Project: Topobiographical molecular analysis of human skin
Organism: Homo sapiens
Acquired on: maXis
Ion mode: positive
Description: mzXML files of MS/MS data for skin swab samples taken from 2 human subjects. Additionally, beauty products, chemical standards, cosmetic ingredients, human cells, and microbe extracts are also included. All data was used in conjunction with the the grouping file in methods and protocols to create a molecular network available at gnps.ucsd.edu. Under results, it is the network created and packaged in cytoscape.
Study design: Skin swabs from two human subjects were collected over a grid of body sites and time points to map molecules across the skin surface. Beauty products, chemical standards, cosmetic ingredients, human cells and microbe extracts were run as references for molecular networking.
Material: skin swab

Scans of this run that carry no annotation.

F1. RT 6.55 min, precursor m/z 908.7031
mz 133.0825 abund 70
mz 161.1133 abund 93
mz 193.0841 abund 70
mz 215.2279 abund 74
mz 259.1692 abund 85
mz 301.2699 abund 70
mz 308.2670 abund 81
mz 313.1804 abund 70
mz 365.1342 abund 74
mz 483.3417 abund 78
mz 543.3344 abund 70
mz 577.0702 abund 78
mz 590.1484 abund 81
mz 674.2432 abund 78
mz 839.2483 abund 74
mz 870.5856 abund 89
mz 893.5485 abund 74
mz 893.6260 abund 100

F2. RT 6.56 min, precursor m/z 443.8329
mz 102.0663 abund 14
mz 133.0848 abund 27
mz 254.1367 abund 15
mz 257.2503 abund 15
mz 301.2744 abund 11
mz 309.1977 abund 12
mz 340.2073 abund 12
mz 348.7193 abund 12
mz 351.2028 abund 31
mz 432.8160 abund 84
mz 433.3173 abund 58
mz 434.3282 abund 24
mz 435.2962 abund 100
mz 435.7977 abund 59
mz 436.2949 abund 20
mz 441.3268 abund 38
mz 441.8317 abund 21
mz 442.3207 abund 16

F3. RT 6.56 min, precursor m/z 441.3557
mz 133.0827 abund 16
mz 199.1274 abund 9
mz 221.1424 abund 9
mz 254.1402 abund 16
mz 257.2440 abund 11
mz 340.2095 abund 28
mz 340.7063 abund 15
mz 348.7238 abund 11
mz 349.2215 abund 9
mz 351.1982 abund 18
mz 424.3052 abund 9
mz 432.8167 abund 100
mz 433.3171 abund 45
mz 433.8168 abund 16
mz 435.2938 abund 77
mz 435.7966 abund 31
mz 436.3000 abund 11
mz 437.2288 abund 13

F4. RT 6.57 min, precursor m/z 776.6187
mz 149.1332 abund 19
mz 175.0918 abund 16
mz 220.1265 abund 19
mz 221.1310 abund 16
mz 257.2495 abund 16
mz 306.9630 abund 17
mz 353.2153 abund 20
mz 365.1685 abund 17
mz 399.2539 abund 16
mz 414.7897 abund 16
mz 416.2447 abund 21
mz 562.9068 abund 19
mz 680.8986 abund 17
mz 682.1287 abund 16
mz 725.7898 abund 18
mz 759.5466 abund 100
mz 760.5496 abund 54
mz 773.5657 abund 19

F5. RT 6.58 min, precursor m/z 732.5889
mz 131.0719 abund 14
mz 133.0862 abund 26
mz 177.1148 abund 32
mz 205.1460 abund 13
mz 215.0531 abund 13
mz 221.1343 abund 19
mz 257.2475 abund 15
mz 283.1712 abund 15
mz 302.2787 abund 15
mz 337.0967 abund 18
mz 353.2196 abund 19
mz 547.3379 abund 25
mz 570.3038 abund 12
mz 624.3373 abund 12
mz 695.9167 abund 12
mz 715.5200 abund 100
mz 716.5317 abund 52
mz 729.5502 abund 15

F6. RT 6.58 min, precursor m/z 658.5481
mz 121.0665 abund 21
mz 133.0834 abund 41
mz 145.0679 abund 21
mz 177.1103 abund 30
mz 190.0847 abund 24
mz 239.1606 abund 24
mz 243.1495 abund 22
mz 277.2143 abund 23
mz 315.2893 abund 22
mz 365.1307 abund 37
mz 373.2060 abund 26
mz 451.3283 abund 23
mz 454.3392 abund 29
mz 531.5541 abund 22
mz 626.3807 abund 23
mz 641.4803 abund 100
mz 642.4848 abund 42
mz 656.4897 abund 27

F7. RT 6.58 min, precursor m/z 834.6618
mz 117.0899 abund 48
mz 133.0838 abund 45
mz 159.1009 abund 50
mz 223.1248 abund 48
mz 244.8763 abund 50
mz 248.1100 abund 43
mz 267.0638 abund 43
mz 360.0464 abund 48
mz 399.2638 abund 45
mz 402.0056 abund 50
mz 438.0038 abund 52
mz 460.2488 abund 45
mz 494.3356 abund 45
mz 539.7769 abund 45
mz 553.8494 abund 52
mz 817.5797 abund 100
mz 830.4770 abund 66
mz 831.5488 abund 48

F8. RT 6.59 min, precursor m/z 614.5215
mz 105.0322 abund 11
mz 131.0673 abund 13
mz 133.0817 abund 21
mz 177.1127 abund 20
mz 208.1471 abund 11
mz 221.1443 abund 14
mz 230.1523 abund 13
mz 265.1639 abund 11
mz 308.8714 abund 11
mz 318.1896 abund 14
mz 337.1011 abund 12
mz 346.2679 abund 11
mz 386.8051 abund 11
mz 393.0432 abund 12
mz 416.2584 abund 17
mz 597.4584 abund 100
mz 598.4703 abund 12
mz 599.3855 abund 11

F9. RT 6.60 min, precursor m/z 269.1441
mz 120.0863 abund 20
mz 130.0655 abund 20
mz 167.0675 abund 23
mz 174.0727 abund 20
mz 188.0836 abund 23
mz 209.1071 abund 49
mz 216.1150 abund 58
mz 218.1135 abund 52
mz 227.1994 abund 25
mz 228.1139 abund 73
mz 229.1490 abund 21
mz 230.1107 abund 29
mz 238.0796 abund 21
mz 239.1175 abund 100
mz 251.1179 abund 95
mz 252.1191 abund 22
mz 267.1565 abund 21
mz 267.1873 abund 21

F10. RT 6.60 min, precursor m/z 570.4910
mz 113.1290 abund 16
mz 117.0985 abund 16
mz 133.0858 abund 30
mz 149.0872 abund 15
mz 150.1353 abund 16
mz 177.1112 abund 48
mz 210.1051 abund 15
mz 221.1278 abund 17
mz 243.1526 abund 15
mz 257.8428 abund 16
mz 371.2291 abund 49
mz 406.2502 abund 16
mz 450.7780 abund 16
mz 538.3275 abund 18
mz 553.4269 abund 100
mz 554.4284 abund 55
mz 555.4446 abund 18
mz 556.4481 abund 18

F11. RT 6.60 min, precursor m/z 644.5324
mz 97.0969 abund 15
mz 117.0921 abund 17
mz 133.0842 abund 31
mz 137.0963 abund 15
mz 177.1127 abund 17
mz 221.1327 abund 25
mz 265.1644 abund 20
mz 301.2690 abund 20
mz 309.1853 abund 27
mz 342.7659 abund 15
mz 355.0840 abund 15
mz 359.2471 abund 15
mz 365.1497 abund 15
mz 397.2404 abund 15
mz 459.2832 abund 31
mz 549.7163 abund 16
mz 627.4666 abund 100
mz 628.4691 abund 63

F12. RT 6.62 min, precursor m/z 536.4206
mz 117.0856 abund 26
mz 133.0840 abund 65
mz 135.1040 abund 29
mz 144.0734 abund 32
mz 188.0972 abund 26
mz 229.1791 abund 30
mz 239.1505 abund 44
mz 276.1494 abund 29
mz 299.2375 abund 27
mz 306.1555 abund 29
mz 333.1935 abund 43
mz 337.1099 abund 29
mz 439.2437 abund 39
mz 527.8762 abund 100
mz 528.3756 abund 45
mz 528.8810 abund 39
mz 530.3510 abund 87
mz 530.8567 abund 62

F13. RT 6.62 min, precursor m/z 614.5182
mz 133.0842 abund 18
mz 149.0968 abund 11
mz 177.1136 abund 20
mz 184.9935 abund 11
mz 199.1257 abund 12
mz 201.1056 abund 11
mz 221.1382 abund 13
mz 227.2329 abund 11
mz 294.0021 abund 11
mz 315.2859 abund 14
mz 365.1327 abund 11
mz 415.2496 abund 14
mz 435.7681 abund 11
mz 499.3624 abund 13
mz 518.2764 abund 11
mz 597.4586 abund 100
mz 598.4655 abund 36
mz 599.4616 abund 12

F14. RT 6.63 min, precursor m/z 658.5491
mz 111.1164 abund 11
mz 133.0874 abund 28
mz 163.0777 abund 10
mz 177.1117 abund 24
mz 221.1350 abund 17
mz 265.1677 abund 17
mz 266.1744 abund 9
mz 272.2595 abund 10
mz 309.1927 abund 15
mz 315.2958 abund 12
mz 401.2566 abund 11
mz 459.2757 abund 11
mz 543.3830 abund 23
mz 561.3938 abund 42
mz 562.3977 abund 37
mz 577.3742 abund 14
mz 641.4805 abund 100
mz 642.4832 abund 40

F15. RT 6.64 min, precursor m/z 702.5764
mz 125.1318 abund 19
mz 133.0861 abund 33
mz 177.1165 abund 79
mz 178.1224 abund 21
mz 193.1036 abund 18
mz 203.1153 abund 25
mz 226.1792 abund 20
mz 309.1860 abund 19
mz 323.1668 abund 24
mz 365.1321 abund 23
mz 397.2456 abund 22
mz 413.7621 abund 24
mz 447.8954 abund 18
mz 462.7774 abund 20
mz 543.3859 abund 19
mz 605.4200 abund 38
mz 685.5129 abund 100
mz 686.5141 abund 54

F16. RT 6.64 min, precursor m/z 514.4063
mz 102.0684 abund 8
mz 117.0933 abund 8
mz 133.0863 abund 20
mz 134.0886 abund 7
mz 141.1697 abund 7
mz 228.1269 abund 7
mz 298.1621 abund 8
mz 327.2024 abund 8
mz 328.1611 abund 7
mz 414.7628 abund 12
mz 495.3871 abund 33
mz 496.3860 abund 17
mz 497.3493 abund 7
mz 505.8628 abund 35
mz 506.3651 abund 18
mz 506.8655 abund 8
mz 508.3409 abund 18
mz 512.4171 abund 100

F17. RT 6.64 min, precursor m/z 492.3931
mz 133.0866 abund 36
mz 135.0809 abund 11
mz 189.0992 abund 11
mz 199.1253 abund 11
mz 215.1435 abund 12
mz 237.1633 abund 11
mz 295.6921 abund 19
mz 298.7357 abund 20
mz 384.2388 abund 13
mz 385.2410 abund 13
mz 392.7453 abund 37
mz 395.2312 abund 22
mz 483.8504 abund 100
mz 484.3533 abund 30
mz 486.3315 abund 42
mz 487.3191 abund 11
mz 489.3048 abund 13
mz 489.3723 abund 15

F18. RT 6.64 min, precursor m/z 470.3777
mz 111.0703 abund 12
mz 133.0851 abund 20
mz 177.1129 abund 22
mz 221.1328 abund 20
mz 283.1739 abund 23
mz 362.7307 abund 20
mz 370.7377 abund 18
mz 373.2158 abund 22
mz 451.3590 abund 24
mz 452.3674 abund 20
mz 453.8309 abund 15
mz 455.3357 abund 15
mz 461.8363 abund 100
mz 462.3389 abund 67
mz 462.8352 abund 19
mz 464.3145 abund 39
mz 464.8142 abund 34
mz 468.3901 abund 41

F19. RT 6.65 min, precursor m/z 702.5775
mz 134.0890 abund 10
mz 163.1106 abund 9
mz 177.1122 abund 27
mz 178.1170 abund 9
mz 183.2086 abund 11
mz 203.1775 abund 14
mz 265.1647 abund 11
mz 309.1867 abund 10
mz 354.2211 abund 9
mz 427.2368 abund 11
mz 553.3954 abund 10
mz 587.4103 abund 15
mz 605.4242 abund 74
mz 606.4253 abund 37
mz 607.4333 abund 15
mz 685.3832 abund 15
mz 685.5119 abund 100
mz 686.5141 abund 31

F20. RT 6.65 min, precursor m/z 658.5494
mz 133.0861 abund 16
mz 163.1487 abund 16
mz 177.1149 abund 22
mz 178.1144 abund 23
mz 183.2076 abund 14
mz 221.1384 abund 23
mz 223.1099 abund 14
mz 227.2328 abund 19
mz 287.6989 abund 16
mz 315.2866 abund 19
mz 327.2072 abund 14
mz 365.1270 abund 20
mz 543.3875 abund 21
mz 561.3953 abund 77
mz 567.5864 abund 16
mz 641.4869 abund 100
mz 642.4834 abund 23
mz 655.4303 abund 14

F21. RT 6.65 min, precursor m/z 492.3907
mz 111.1164 abund 11
mz 133.0903 abund 20
mz 183.1080 abund 14
mz 188.1407 abund 12
mz 215.1376 abund 11
mz 232.1321 abund 14
mz 327.2005 abund 16
mz 385.7304 abund 11
mz 392.7560 abund 15
mz 461.8282 abund 11
mz 464.3224 abund 14
mz 483.8523 abund 100
mz 484.3494 abund 60
mz 484.8576 abund 30
mz 486.3246 abund 35
mz 486.8305 abund 18
mz 489.3192 abund 13
mz 489.3721 abund 15

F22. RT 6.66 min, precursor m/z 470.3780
mz 127.1480 abund 7
mz 133.0878 abund 8
mz 257.2502 abund 5
mz 258.2506 abund 5
mz 283.1776 abund 5
mz 370.7356 abund 9
mz 371.7408 abund 9
mz 373.2050 abund 14
mz 451.3651 abund 45
mz 452.3658 abund 19
mz 453.3681 abund 6
mz 461.8385 abund 43
mz 462.3409 abund 24
mz 462.8414 abund 5
mz 463.3440 abund 6
mz 464.3149 abund 12
mz 464.8105 abund 14
mz 468.3898 abund 100

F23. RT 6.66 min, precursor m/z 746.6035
mz 157.1034 abund 30
mz 177.1181 abund 30
mz 195.0645 abund 36
mz 215.0676 abund 30
mz 222.1428 abund 34
mz 275.1327 abund 42
mz 315.3057 abund 30
mz 315.8390 abund 37
mz 317.7180 abund 40
mz 353.2692 abund 30
mz 421.3386 abund 31
mz 628.3923 abund 31
mz 649.4428 abund 74
mz 685.5133 abund 38
mz 729.5400 abund 100
mz 730.5417 abund 85
mz 731.5350 abund 38
mz 744.4689 abund 42

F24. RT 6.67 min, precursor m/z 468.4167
mz 133.0854 abund 19
mz 134.0885 abund 5
mz 177.1123 abund 12
mz 213.2187 abund 7
mz 221.1392 abund 10
mz 239.1518 abund 5
mz 243.1526 abund 9
mz 257.2465 abund 7
mz 258.2500 abund 5
mz 265.1644 abund 6
mz 283.1757 abund 18
mz 284.1836 abund 6
mz 301.2687 abund 7
mz 362.2201 abund 10
mz 363.3051 abund 5
mz 451.3629 abund 100
mz 452.3645 abund 20
mz 453.3708 abund 7

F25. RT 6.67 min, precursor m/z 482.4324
mz 133.0869 abund 33
mz 155.0959 abund 7
mz 177.1126 abund 10
mz 199.1256 abund 7
mz 212.8865 abund 7
mz 221.1414 abund 6
mz 239.1492 abund 8
mz 271.2601 abund 18
mz 275.1987 abund 7
mz 283.1753 abund 54
mz 284.1815 abund 8
mz 285.1765 abund 8
mz 299.0828 abund 7
mz 385.2464 abund 8
mz 422.3595 abund 7
mz 465.3795 abund 100
mz 466.3836 abund 20
mz 480.7665 abund 7

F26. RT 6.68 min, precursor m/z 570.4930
mz 133.0880 abund 15
mz 177.1111 abund 13
mz 212.0200 abund 10
mz 221.1430 abund 22
mz 222.1433 abund 9
mz 223.1501 abund 10
mz 265.1710 abund 18
mz 315.2949 abund 11
mz 315.3340 abund 9
mz 333.9815 abund 10
mz 361.3226 abund 10
mz 371.2285 abund 58
mz 371.9932 abund 11
mz 372.2231 abund 12
mz 483.0448 abund 9
mz 553.4293 abund 100
mz 554.4327 abund 18
mz 568.2955 abund 12

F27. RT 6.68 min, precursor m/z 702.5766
mz 98.0710 abund 27
mz 133.0850 abund 24
mz 177.1114 abund 54
mz 183.2090 abund 27
mz 265.1586 abund 31
mz 309.1929 abund 27
mz 343.2222 abund 23
mz 365.1266 abund 34
mz 366.1305 abund 23
mz 487.2926 abund 28
mz 503.3017 abund 64
mz 605.4293 abund 100
mz 606.4255 abund 34
mz 641.4777 abund 27
mz 685.5092 abund 92
mz 686.5201 abund 57
mz 687.5176 abund 31
mz 699.7453 abund 27

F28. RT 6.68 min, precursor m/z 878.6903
mz 133.0895 abund 50
mz 177.1120 abund 55
mz 262.0451 abund 50
mz 271.2650 abund 50
mz 278.0689 abund 55
mz 311.1993 abund 50
mz 343.1929 abund 50
mz 355.2147 abund 53
mz 357.2489 abund 50
mz 390.1397 abund 53
mz 473.2589 abund 58
mz 516.7703 abund 58
mz 525.1516 abund 53
mz 795.5248 abund 82
mz 807.7737 abund 53
mz 827.8834 abund 53
mz 861.6347 abund 100
mz 863.6134 abund 53

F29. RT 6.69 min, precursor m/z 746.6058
mz 133.0843 abund 52
mz 177.1114 abund 45
mz 195.1173 abund 13
mz 221.1365 abund 18
mz 263.0437 abund 13
mz 309.1850 abund 16
mz 315.2901 abund 26
mz 391.2007 abund 13
mz 419.2762 abund 13
mz 509.3992 abund 13
mz 547.3340 abund 17
mz 631.4443 abund 13
mz 649.4516 abund 52
mz 650.4487 abund 30
mz 729.5316 abund 100
mz 730.5447 abund 51
mz 731.5410 abund 18
mz 744.3118 abund 13

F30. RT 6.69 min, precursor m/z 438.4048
mz 133.0873 abund 54
mz 141.1602 abund 9
mz 155.0989 abund 10
mz 161.1184 abund 11
mz 177.1143 abund 18
mz 178.1197 abund 9
mz 196.0877 abund 11
mz 239.1485 abund 95
mz 240.1489 abund 28
mz 243.1557 abund 10
mz 272.2689 abund 11
mz 315.2916 abund 10
mz 336.0593 abund 10
mz 340.2027 abund 20
mz 357.2751 abund 14
mz 421.3511 abund 100
mz 422.3556 abund 35
mz 423.3582 abund 9

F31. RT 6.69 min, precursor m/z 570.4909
mz 125.1362 abund 7
mz 133.0866 abund 7
mz 155.1014 abund 7
mz 177.1141 abund 24
mz 183.2103 abund 8
mz 211.1438 abund 6
mz 221.1403 abund 22
mz 265.1679 abund 11
mz 271.2649 abund 15
mz 315.2953 abund 14
mz 353.2118 abund 9
mz 371.2290 abund 35
mz 450.2589 abund 7
mz 490.0658 abund 7
mz 553.4307 abund 100
mz 554.4254 abund 31
mz 555.4329 abund 8
mz 567.3145 abund 7

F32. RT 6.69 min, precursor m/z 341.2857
mz 105.0335 abund 51
mz 106.0391 abund 14
mz 163.0739 abund 100
mz 164.0816 abund 15
mz 164.1075 abund 18
mz 239.2436 abund 12
mz 289.7800 abund 13
mz 292.8578 abund 12
mz 302.0436 abund 14
mz 338.1107 abund 12
mz 338.8826 abund 13
mz 339.1093 abund 11

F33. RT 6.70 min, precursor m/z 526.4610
mz 133.0847 abund 26
mz 134.0877 abund 9
mz 161.1109 abund 8
mz 177.1105 abund 13
mz 183.2094 abund 21
mz 199.1284 abund 10
mz 221.1383 abund 12
mz 226.8914 abund 8
mz 265.1707 abund 18
mz 271.2617 abund 24
mz 283.1682 abund 11
mz 293.1709 abund 8
mz 311.2379 abund 8
mz 315.2927 abund 20
mz 327.2036 abund 61
mz 328.2035 abund 23
mz 509.4039 abund 100
mz 510.4099 abund 73

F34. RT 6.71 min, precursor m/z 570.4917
mz 127.1493 abund 5
mz 133.0864 abund 17
mz 135.0137 abund 5
mz 177.1119 abund 14
mz 183.2116 abund 8
mz 210.1163 abund 5
mz 219.1257 abund 5
mz 221.1401 abund 15
mz 222.1367 abund 5
mz 233.0718 abund 5
mz 267.1544 abund 5
mz 315.2938 abund 9
mz 371.2273 abund 27
mz 537.0174 abund 5
mz 553.4272 abund 100
mz 554.4326 abund 38
mz 555.4335 abund 8
mz 568.4528 abund 6

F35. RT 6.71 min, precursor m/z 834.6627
mz 118.0901 abund 40
mz 171.1392 abund 40
mz 183.2101 abund 44
mz 214.1586 abund 54
mz 271.2624 abund 69
mz 287.1829 abund 50
mz 299.1581 abund 42
mz 484.2640 abund 42
mz 511.8460 abund 44
mz 547.3407 abund 40
mz 679.6016 abund 48
mz 737.4957 abund 62
mz 738.4846 abund 42
mz 738.5225 abund 69
mz 773.8378 abund 40
mz 801.4620 abund 44
mz 813.6996 abund 42
mz 817.5854 abund 100

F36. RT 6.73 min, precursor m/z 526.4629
mz 117.0931 abund 5
mz 133.0853 abund 25
mz 177.1120 abund 12
mz 184.2125 abund 6
mz 221.1387 abund 12
mz 223.1542 abund 4
mz 227.2326 abund 5
mz 239.1457 abund 7
mz 271.2635 abund 7
mz 309.1933 abund 6
mz 315.2889 abund 5
mz 327.2006 abund 34
mz 328.1997 abund 10
mz 428.2596 abund 6
mz 465.3754 abund 4
mz 509.4055 abund 100
mz 510.4062 abund 35
mz 511.4104 abund 7

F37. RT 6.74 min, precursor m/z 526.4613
mz 117.0920 abund 7
mz 133.0862 abund 16
mz 175.0957 abund 6
mz 177.1100 abund 24
mz 178.1170 abund 5
mz 183.2108 abund 13
mz 221.1380 abund 6
mz 265.1609 abund 7
mz 271.2621 abund 11
mz 309.1962 abund 7
mz 315.2925 abund 6
mz 327.2019 abund 92
mz 328.2054 abund 12
mz 421.3642 abund 6
mz 465.3700 abund 5
mz 509.4033 abund 100
mz 510.4059 abund 33
mz 511.4083 abund 6

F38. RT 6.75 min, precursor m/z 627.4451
mz 124.0775 abund 7
mz 135.0761 abund 6
mz 177.1101 abund 14
mz 216.7854 abund 7
mz 217.1016 abund 7
mz 221.1405 abund 8
mz 239.2342 abund 6
mz 285.1719 abund 6
mz 291.0369 abund 6
mz 306.2770 abund 6
mz 323.1737 abund 7
mz 325.1987 abund 100
mz 326.2004 abund 28
mz 327.2037 abund 8
mz 618.4227 abund 7
mz 624.9440 abund 7
mz 624.9828 abund 6
mz 625.4402 abund 8

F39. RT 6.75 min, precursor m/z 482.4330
mz 113.1310 abund 6
mz 124.0810 abund 5
mz 128.1475 abund 5
mz 133.0853 abund 17
mz 155.0999 abund 5
mz 161.0931 abund 5
mz 177.1122 abund 29
mz 183.2131 abund 7
mz 221.1349 abund 6
mz 265.1611 abund 9
mz 283.1740 abund 76
mz 284.1758 abund 11
mz 286.1766 abund 5
mz 384.7508 abund 5
mz 465.3790 abund 100
mz 466.3856 abund 25
mz 467.3816 abund 15
mz 476.0698 abund 5

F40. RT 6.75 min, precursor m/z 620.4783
mz 105.0708 abund 64
mz 107.0837 abund 61
mz 124.9360 abund 73
mz 144.0781 abund 64
mz 149.0579 abund 67
mz 177.1101 abund 82
mz 290.0541 abund 76
mz 298.7527 abund 91
mz 308.1518 abund 70
mz 320.7621 abund 79
mz 371.2112 abund 64
mz 371.3261 abund 76
mz 493.8049 abund 67
mz 525.3245 abund 76
mz 600.4651 abund 94
mz 615.9288 abund 100
mz 617.4961 abund 73
mz 618.3948 abund 85

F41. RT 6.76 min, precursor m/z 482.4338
mz 133.0862 abund 22
mz 141.1128 abund 8
mz 177.1120 abund 18
mz 183.2119 abund 10
mz 195.1245 abund 5
mz 221.1407 abund 7
mz 239.1452 abund 5
mz 271.2616 abund 7
mz 283.1741 abund 100
mz 284.1802 abund 12
mz 285.1759 abund 6
mz 315.2876 abund 9
mz 377.3245 abund 5
mz 450.2852 abund 5
mz 465.3770 abund 96
mz 466.3830 abund 43
mz 467.3836 abund 10
mz 480.4048 abund 4

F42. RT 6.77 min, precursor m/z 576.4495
mz 133.0825 abund 74
mz 155.0938 abund 63
mz 160.9871 abund 63
mz 177.1180 abund 71
mz 233.1296 abund 57
mz 266.8687 abund 57
mz 320.7620 abund 69
mz 320.8618 abund 60
mz 337.1051 abund 97
mz 391.6685 abund 66
mz 481.2981 abund 100
mz 489.7970 abund 57
mz 496.1934 abund 57
mz 525.2924 abund 66
mz 541.0150 abund 63
mz 573.4026 abund 86
mz 573.4626 abund 60
mz 574.3915 abund 100

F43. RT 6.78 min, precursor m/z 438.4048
mz 133.0860 abund 25
mz 134.0895 abund 7
mz 151.0966 abund 6
mz 177.1112 abund 19
mz 183.0542 abund 3
mz 195.0949 abund 3
mz 195.1197 abund 5
mz 199.1272 abund 5
mz 221.1373 abund 8
mz 239.1492 abund 100
mz 240.1521 abund 10
mz 241.1476 abund 4
mz 315.2892 abund 5
mz 377.3169 abund 3
mz 415.2315 abund 3
mz 421.3521 abund 80
mz 422.3562 abund 18
mz 423.3556 abund 7

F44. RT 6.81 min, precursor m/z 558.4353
mz 102.0643 abund 40
mz 133.0863 abund 47
mz 286.1128 abund 34
mz 298.7424 abund 44
mz 341.1261 abund 30
mz 364.7849 abund 31
mz 422.2123 abund 30
mz 430.8142 abund 30
mz 457.3103 abund 29
mz 487.7797 abund 40
mz 519.0079 abund 33
mz 549.8908 abund 63
mz 550.3953 abund 89
mz 550.8992 abund 100
mz 551.4001 abund 47
mz 552.3621 abund 49
mz 553.3346 abund 34
mz 556.4537 abund 29

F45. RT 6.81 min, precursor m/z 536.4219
mz 125.0961 abund 12
mz 177.1092 abund 21
mz 178.1117 abund 14
mz 227.1999 abund 13
mz 252.1662 abund 14
mz 289.1677 abund 14
mz 399.2660 abund 17
mz 428.2636 abund 14
mz 436.7745 abund 22
mz 517.3081 abund 14
mz 525.2700 abund 13
mz 527.8740 abund 100
mz 528.3797 abund 54
mz 528.8765 abund 18
mz 530.3640 abund 23
mz 530.8602 abund 20
mz 533.3965 abund 15
mz 534.3859 abund 15

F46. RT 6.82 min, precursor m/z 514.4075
mz 102.0683 abund 21
mz 124.0819 abund 13
mz 133.0896 abund 23
mz 177.0898 abund 54
mz 180.0352 abund 12
mz 221.1365 abund 13
mz 232.1290 abund 12
mz 276.1493 abund 13
mz 333.1892 abund 20
mz 351.1833 abund 13
mz 377.2062 abund 15
mz 414.7621 abund 26
mz 505.8649 abund 100
mz 506.3633 abund 95
mz 506.8678 abund 58
mz 508.3420 abund 62
mz 508.8463 abund 38
mz 509.3380 abund 28

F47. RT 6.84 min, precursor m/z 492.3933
mz 133.0844 abund 15
mz 177.1097 abund 12
mz 221.1409 abund 8
mz 255.2308 abund 7
mz 365.2878 abund 6
mz 384.2368 abund 9
mz 384.7340 abund 6
mz 392.7462 abund 9
mz 395.2249 abund 10
mz 396.2301 abund 7
mz 483.8509 abund 100
mz 484.3536 abund 67
mz 484.8535 abund 15
mz 485.3586 abund 10
mz 486.3285 abund 53
mz 486.8278 abund 21
mz 486.9812 abund 7
mz 487.3365 abund 6

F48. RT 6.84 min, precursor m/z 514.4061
mz 111.0682 abund 16
mz 117.0921 abund 18
mz 124.0798 abund 17
mz 133.0834 abund 28
mz 177.0940 abund 24
mz 211.1785 abund 16
mz 217.1692 abund 16
mz 221.1987 abund 16
mz 267.2296 abund 16
mz 273.2794 abund 16
mz 333.1959 abund 20
mz 470.7581 abund 16
mz 497.8473 abund 20
mz 505.8627 abund 100
mz 506.3673 abund 58
mz 507.3678 abund 21
mz 508.3394 abund 59
mz 508.4073 abund 18

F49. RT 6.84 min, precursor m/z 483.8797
mz 133.0853 abund 39
mz 189.1294 abund 9
mz 200.1314 abund 9
mz 232.1292 abund 18
mz 239.1422 abund 9
mz 261.1159 abund 9
mz 276.7247 abund 9
mz 283.1797 abund 13
mz 295.6819 abund 9
mz 315.2864 abund 21
mz 318.6828 abund 9
mz 323.2388 abund 9
mz 384.2328 abund 15
mz 392.7505 abund 27
mz 465.3777 abund 100
mz 466.3820 abund 28
mz 475.8429 abund 11
mz 481.4732 abund 10

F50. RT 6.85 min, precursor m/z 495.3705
mz 133.0856 abund 19
mz 208.1357 abund 16
mz 232.1273 abund 17
mz 243.1465 abund 22
mz 271.2686 abund 16
mz 321.7603 abund 15
mz 377.2190 abund 22
mz 395.2183 abund 22
mz 475.8218 abund 16
mz 483.8506 abund 71
mz 484.3538 abund 100
mz 484.8531 abund 37
mz 486.3284 abund 94
mz 486.8303 abund 56
mz 490.3830 abund 16
mz 492.3638 abund 41
mz 492.8706 abund 84
mz 493.3735 abund 28

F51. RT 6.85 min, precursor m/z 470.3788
mz 133.0840 abund 9
mz 177.1137 abund 7
mz 221.1399 abund 13
mz 271.2620 abund 12
mz 298.7391 abund 7
mz 342.7662 abund 8
mz 362.2207 abund 16
mz 370.7371 abund 16
mz 371.2365 abund 8
mz 373.7139 abund 8
mz 453.3235 abund 7
mz 461.8372 abund 100
mz 462.3405 abund 70
mz 462.8421 abund 19
mz 463.3428 abund 10
mz 464.3158 abund 55
mz 464.8140 abund 24
mz 465.3153 abund 11

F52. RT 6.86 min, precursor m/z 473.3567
mz 133.0824 abund 15
mz 177.1115 abund 16
mz 188.1026 abund 12
mz 221.1404 abund 15
mz 243.1507 abund 19
mz 271.2650 abund 14
mz 362.2262 abund 11
mz 362.7212 abund 16
mz 371.2338 abund 12
mz 461.8388 abund 42
mz 462.3398 abund 28
mz 462.8411 abund 44
mz 464.3161 abund 100
mz 464.8171 abund 43
mz 465.3152 abund 13
mz 470.3499 abund 32
mz 470.8465 abund 15
mz 471.3510 abund 34

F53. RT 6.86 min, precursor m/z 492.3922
mz 141.0917 abund 16
mz 177.1129 abund 32
mz 188.1071 abund 19
mz 232.1291 abund 18
mz 359.3149 abund 19
mz 384.2436 abund 29
mz 389.2606 abund 18
mz 393.2476 abund 34
mz 395.2236 abund 18
mz 457.2978 abund 18
mz 475.8396 abund 34
mz 483.8512 abund 100
mz 484.3546 abund 60
mz 484.8492 abund 37
mz 486.3372 abund 56
mz 486.8288 abund 25
mz 489.2872 abund 21
mz 489.3759 abund 24

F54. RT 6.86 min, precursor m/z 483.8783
mz 141.1123 abund 23
mz 149.0362 abund 11
mz 199.0724 abund 13
mz 199.1229 abund 10
mz 227.0352 abund 14
mz 256.2427 abund 12
mz 279.2106 abund 10
mz 283.1737 abund 41
mz 314.8153 abund 10
mz 364.7889 abund 10
mz 384.2299 abund 17
mz 384.7277 abund 11
mz 392.7493 abund 10
mz 395.2260 abund 10
mz 424.1798 abund 15
mz 465.3773 abund 100
mz 466.3853 abund 24
mz 467.3803 abund 10

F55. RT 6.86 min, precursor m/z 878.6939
mz 133.0574 abund 28
mz 133.0850 abund 86
mz 167.1009 abund 33
mz 177.1112 abund 57
mz 221.1366 abund 61
mz 239.1545 abund 26
mz 309.2000 abund 25
mz 316.2986 abund 30
mz 346.8712 abund 25
mz 383.1305 abund 28
mz 398.2514 abund 26
mz 447.3696 abund 34
mz 457.2170 abund 26
mz 547.2811 abund 26
mz 702.8887 abund 26
mz 725.7259 abund 26
mz 861.6154 abund 100
mz 862.6180 abund 55

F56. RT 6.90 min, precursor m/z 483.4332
mz 125.1317 abund 3
mz 133.0850 abund 20
mz 141.1133 abund 3
mz 177.1123 abund 15
mz 183.2099 abund 12
mz 184.2162 abund 6
mz 185.1476 abund 3
mz 191.1360 abund 4
mz 221.1436 abund 4
mz 239.1472 abund 4
mz 271.2649 abund 5
mz 283.1754 abund 42
mz 284.1797 abund 11
mz 315.2891 abund 8
mz 333.1826 abund 4
mz 465.3790 abund 100
mz 466.3854 abund 15
mz 467.3849 abund 7

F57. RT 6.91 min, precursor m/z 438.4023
mz 98.9788 abund 6
mz 127.1481 abund 7
mz 133.0844 abund 19
mz 143.1110 abund 6
mz 177.1124 abund 14
mz 183.2099 abund 11
mz 221.1396 abund 13
mz 239.1492 abund 100
mz 240.1523 abund 13
mz 241.1512 abund 6
mz 256.2300 abund 6
mz 271.2585 abund 10
mz 315.2881 abund 8
mz 380.1516 abund 7
mz 389.0803 abund 6
mz 421.3521 abund 76
mz 422.3546 abund 32
mz 423.3614 abund 11

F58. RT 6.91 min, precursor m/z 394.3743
mz 113.1269 abund 6
mz 117.0706 abund 10
mz 133.0855 abund 33
mz 154.0386 abund 8
mz 155.0965 abund 7
mz 173.1402 abund 7
mz 177.1128 abund 8
mz 184.2128 abund 6
mz 195.1233 abund 100
mz 196.1274 abund 17
mz 197.1244 abund 6
mz 227.0412 abund 7
mz 293.2051 abund 7
mz 303.1835 abund 10
mz 321.1898 abund 7
mz 377.3266 abund 43
mz 378.3259 abund 12
mz 379.3278 abund 8

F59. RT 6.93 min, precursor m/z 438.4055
mz 107.0755 abund 5
mz 133.0857 abund 33
mz 134.0854 abund 6
mz 141.1626 abund 5
mz 151.0980 abund 8
mz 177.1135 abund 11
mz 183.2068 abund 10
mz 195.1223 abund 12
mz 221.1324 abund 8
mz 239.1482 abund 98
mz 240.1513 abund 26
mz 241.1511 abund 12
mz 271.2628 abund 15
mz 315.2935 abund 7
mz 318.7607 abund 5
mz 421.3519 abund 100
mz 422.3549 abund 33
mz 423.3612 abund 8

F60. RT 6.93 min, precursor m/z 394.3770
mz 127.1486 abund 7
mz 127.9024 abund 6
mz 133.0857 abund 29
mz 151.0984 abund 12
mz 177.1100 abund 11
mz 195.1222 abund 100
mz 196.1255 abund 15
mz 205.0266 abund 6
mz 225.0474 abund 7
mz 267.1659 abund 8
mz 315.2845 abund 7
mz 349.3007 abund 6
mz 350.1484 abund 7
mz 354.1907 abund 12
mz 376.2656 abund 6
mz 377.3277 abund 71
mz 378.3313 abund 19
mz 379.3295 abund 7

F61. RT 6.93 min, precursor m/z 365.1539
mz 103.0549 abund 34
mz 139.9957 abund 30
mz 217.0812 abund 34
mz 282.2485 abund 38
mz 283.2481 abund 33
mz 284.3534 abund 33
mz 285.1419 abund 52
mz 303.1433 abund 34
mz 339.1717 abund 100
mz 344.2176 abund 33
mz 362.7280 abund 39

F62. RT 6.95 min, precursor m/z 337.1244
mz 133.0872 abund 66
mz 193.1208 abund 100
mz 218.1077 abund 50
mz 294.1828 abund 58
mz 317.1548 abund 66

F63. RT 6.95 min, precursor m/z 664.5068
mz 93.0686 abund 76
mz 132.0776 abund 69
mz 204.9099 abund 66
mz 299.1928 abund 69
mz 305.1648 abund 69
mz 307.2313 abund 76
mz 317.1760 abund 66
mz 319.2010 abund 76
mz 320.1928 abund 66
mz 321.2111 abund 66
mz 336.1432 abund 69
mz 349.1911 abund 66
mz 449.3228 abund 72
mz 460.2957 abund 72
mz 470.1456 abund 76
mz 655.7613 abund 72
mz 662.4292 abund 90
mz 662.5305 abund 100

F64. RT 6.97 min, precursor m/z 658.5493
mz 133.0864 abund 27
mz 165.1534 abund 10
mz 175.1287 abund 10
mz 177.1089 abund 26
mz 183.2102 abund 12
mz 265.1637 abund 15
mz 271.2646 abund 13
mz 272.2693 abund 10
mz 309.1897 abund 11
mz 315.2892 abund 27
mz 316.2900 abund 10
mz 353.2144 abund 9
mz 459.2766 abund 30
mz 597.4559 abund 12
mz 641.4846 abund 100
mz 642.4854 abund 40
mz 643.4847 abund 18
mz 656.3248 abund 9

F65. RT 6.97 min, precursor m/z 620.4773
mz 111.0472 abund 62
mz 152.8785 abund 54
mz 163.0642 abund 57
mz 258.1589 abund 62
mz 267.1775 abund 54
mz 303.1918 abund 57
mz 316.0970 abund 57
mz 341.1303 abund 41
mz 369.1266 abund 59
mz 387.2509 abund 57
mz 394.2581 abund 51
mz 481.2766 abund 54
mz 583.4399 abund 51
mz 611.7238 abund 76
mz 617.2090 abund 54
mz 617.4885 abund 100
mz 618.3258 abund 68

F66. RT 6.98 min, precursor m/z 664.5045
mz 141.0917 abund 69
mz 146.1018 abund 72
mz 234.0748 abund 72
mz 263.1469 abund 79
mz 322.3238 abund 72
mz 323.1238 abund 76
mz 337.1084 abund 62
mz 366.2103 abund 66
mz 370.2467 abund 76
mz 417.2838 abund 100
mz 460.3149 abund 52
mz 469.0300 abund 52
mz 530.4590 abund 86
mz 563.0909 abund 79
mz 660.5203 abund 55
mz 661.5164 abund 55
mz 661.9156 abund 69

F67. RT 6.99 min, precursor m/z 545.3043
mz 104.9954 abund 44
mz 120.0775 abund 44
mz 123.1160 abund 44
mz 142.9387 abund 42
mz 170.0228 abund 47
mz 263.1404 abund 44
mz 273.1797 abund 72
mz 274.1753 abund 100
mz 275.1953 abund 44
mz 316.2630 abund 49
mz 339.0874 abund 51
mz 340.1793 abund 47
mz 361.2657 abund 44
mz 441.3224 abund 33
mz 466.3401 abund 49
mz 509.3800 abund 47
mz 542.5018 abund 35
mz 543.4942 abund 60

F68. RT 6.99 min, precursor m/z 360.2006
mz 105.0331 abund 33
mz 153.0702 abund 8
mz 163.0739 abund 100
mz 164.0783 abund 23
mz 185.0772 abund 6
mz 283.1285 abund 5
mz 285.1685 abund 6
mz 317.0874 abund 6
mz 341.2692 abund 7

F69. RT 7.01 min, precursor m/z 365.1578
mz 99.0579 abund 66
mz 116.9737 abund 66
mz 130.9990 abund 83
mz 148.9924 abund 66
mz 161.0124 abund 83
mz 191.0232 abund 69
mz 285.1322 abund 55
mz 303.1441 abund 100
mz 321.1628 abund 59
mz 329.2963 abund 83
mz 349.0962 abund 66
mz 363.2713 abund 90
mz 363.3012 abund 66

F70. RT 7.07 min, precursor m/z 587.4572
mz 122.0617 abund 29
mz 133.0854 abund 100
mz 146.0922 abund 32
mz 241.2529 abund 35
mz 299.9362 abund 31
mz 331.1774 abund 38
mz 333.2129 abund 29
mz 377.2885 abund 29
mz 387.2393 abund 35
mz 409.2050 abund 29
mz 483.2722 abund 31
mz 488.2940 abund 32
mz 578.9095 abund 49
mz 579.4183 abund 59
mz 579.9105 abund 37
mz 580.4188 abund 31
mz 581.3951 abund 29
mz 583.8774 abund 29

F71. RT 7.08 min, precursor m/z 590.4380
mz 115.0870 abund 7
mz 125.1317 abund 8
mz 131.0697 abund 7
mz 133.0853 abund 8
mz 175.1024 abund 7
mz 177.1137 abund 13
mz 273.1708 abund 8
mz 305.7556 abund 10
mz 365.1421 abund 9
mz 439.2613 abund 9
mz 509.4106 abund 10
mz 510.4028 abund 10
mz 578.9085 abund 41
mz 581.3913 abund 9
mz 587.4244 abund 35
mz 587.9279 abund 100
mz 588.4278 abund 70
mz 588.9312 abund 9

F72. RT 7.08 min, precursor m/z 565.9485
mz 102.0685 abund 20
mz 124.0842 abund 30
mz 133.0833 abund 28
mz 265.1633 abund 22
mz 286.2003 abund 20
mz 413.2365 abund 19
mz 441.3179 abund 18
mz 458.7862 abund 17
mz 472.2949 abund 26
mz 521.2635 abund 18
mz 537.4283 abund 19
mz 537.8571 abund 19
mz 548.3793 abund 20
mz 550.9849 abund 18
mz 555.3148 abund 17
mz 556.8977 abund 100
mz 557.4099 abund 45
mz 557.8998 abund 59

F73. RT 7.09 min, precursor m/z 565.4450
mz 102.0664 abund 40
mz 113.1290 abund 18
mz 117.0921 abund 35
mz 133.0864 abund 31
mz 177.1153 abund 48
mz 271.1308 abund 18
mz 301.2012 abund 21
mz 318.1967 abund 19
mz 409.2291 abund 20
mz 458.8110 abund 22
mz 459.2830 abund 29
mz 556.8950 abund 100
mz 557.4008 abund 95
mz 557.9029 abund 25
mz 558.3965 abund 19
mz 559.3747 abund 49
mz 559.8799 abund 22
mz 563.2647 abund 68

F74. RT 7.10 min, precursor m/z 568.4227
mz 102.0674 abund 9
mz 124.0798 abund 10
mz 131.0697 abund 14
mz 133.0855 abund 20
mz 144.0772 abund 16
mz 254.1434 abund 9
mz 458.7749 abund 10
mz 519.5945 abund 10
mz 556.8977 abund 50
mz 557.3988 abund 25
mz 557.8950 abund 16
mz 557.9557 abund 11
mz 559.3685 abund 15
mz 559.8763 abund 12
mz 565.4116 abund 72
mz 565.9092 abund 100
mz 566.4157 abund 36
mz 566.9141 abund 17
